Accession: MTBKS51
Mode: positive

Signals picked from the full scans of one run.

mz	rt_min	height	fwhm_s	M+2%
608.579	16.02	1.8e2	4	-
310.300	16.02	1.2e3	7	-
540.533	16.02	2.2e2	6	-
568.558	16.02	2.1e2	76	-
600.518	16.02	1.5e2	5	-
591.543	16.02	1.5e2	43	-
528.407	16.03	2.3e2	41	-
620.589	16.03	2.0e2	7	-
553.529	16.05	1.5e2	17	-
622.601	16.06	1.5e2	38	-
567.545	16.06	1.5e2	31	-
579.543	16.07	1.7e2	54	-
614.500	16.09	2.6e2	13	-
540.527	16.09	2.1e2	18	-
604.558	16.10	2.5e2	47	-
618.571	16.10	1.9e2	41	-
532.470	16.11	1.7e2	7	-
512.496	16.11	1.6e2	17	-
482.427	16.12	2.4e2	8	-
454.384	16.12	2.0e2	4	-
616.554	16.12	1.8e2	25	-
632.585	16.12	1.7e2	47	-
636.613	16.12	1.5e2	26	-
605.550	16.13	1.5e2	13	-
593.558	16.13	1.5e2	31	-
560.495	16.13	1.9e2	43	-
556.436	16.14	1.6e2	12	-
620.583	16.15	1.9e2	8	-
634.602	16.15	1.6e2	26	-
336.315	16.16	3.9e2	6	-
580.558	16.16	2.8e2	93	-
630.570	16.18	1.5e2	33	-
535.479	16.18	1.5e2	14	-
144.982	16.20	1.6e2	87	-
573.439	16.21	1.7e2	5	-
523.476	16.22	1.6e2	9	-
526.415	16.23	1.8e2	55	-
563.512	16.23	1.5e2	11	-
401.278	16.24	1.6e2	36	-
510.482	16.24	2.1e2	17	-
628.176	16.26	1.8e2	4	-
532.471	16.28	1.6e2	9	-
610.287	16.30	3.4e2	6	-
609.543	16.30	1.6e2	3	-
1212.519	16.31	7.3e2	5	-
1819.797	16.31	2.4e2	4	65
1213.519	16.32	9.1e3	5	25
608.263	16.32	7.7e3	4	-
607.986	16.32	2.4e3	2	-
606.261	16.32	2.1e3	8	-
609.283	16.32	2.0e3	6	-
607.858	16.32	1.4e3	3	-
655.254	16.32	1.1e3	5	20
639.261	16.32	1.0e3	5	21
607.642	16.32	4.7e2	2	-
623.267	16.32	4.6e2	5	13
656.258	16.32	4.5e2	6	-
622.259	16.32	4.0e2	5	-
1261.507	16.32	3.2e2	4	43
1235.506	16.32	3.0e2	4	38
673.265	16.32	2.9e2	6	23
638.257	16.32	2.7e2	4	-
1245.516	16.32	2.4e2	5	40
689.258	16.32	1.9e2	5	20
621.255	16.32	1.5e2	5	-
606.571	16.33	3.1e2	66	-
671.249	16.33	2.8e2	6	-
1229.521	16.33	2.6e2	4	39
694.263	16.33	1.6e2	6	-
630.260	16.33	1.5e2	3	-
396.325	16.34	1.5e2	41	-
440.349	16.35	2.2e2	26	-
600.498	16.36	1.7e2	7	-
410.343	16.36	1.5e2	46	-
926.546	16.37	1.1e3	5	17
876.627	16.37	2.3e2	7	25
586.468	16.37	2.2e2	3	-
585.443	16.37	2.1e2	5	-
931.501	16.38	3.0e2	4	-
900.492	16.38	2.0e2	4	-
620.588	16.39	1.7e2	15	-
580.554	16.40	2.5e2	15	-
832.602	16.40	2.4e2	9	32
832.606	16.41	2.4e2	7	-
596.585	16.41	1.5e2	25	-
572.451	16.41	2.2e2	9	-
788.580	16.44	3.1e2	8	34
546.482	16.44	1.6e2	20	-
577.523	16.44	1.5e2	33	-
468.400	16.45	1.8e2	12	-
618.575	16.45	1.8e2	13	-
454.370	16.46	1.6e2	6	-
793.538	16.46	1.6e2	8	-
600.494	16.47	1.7e2	6	-
744.555	16.49	3.9e2	9	31
586.484	16.49	1.5e2	7	-
556.440	16.50	1.5e2	33	-
700.535	16.51	4.0e2	8	42
447.311	16.51	2.4e2	3	-
538.508	16.51	2.4e2	5	-
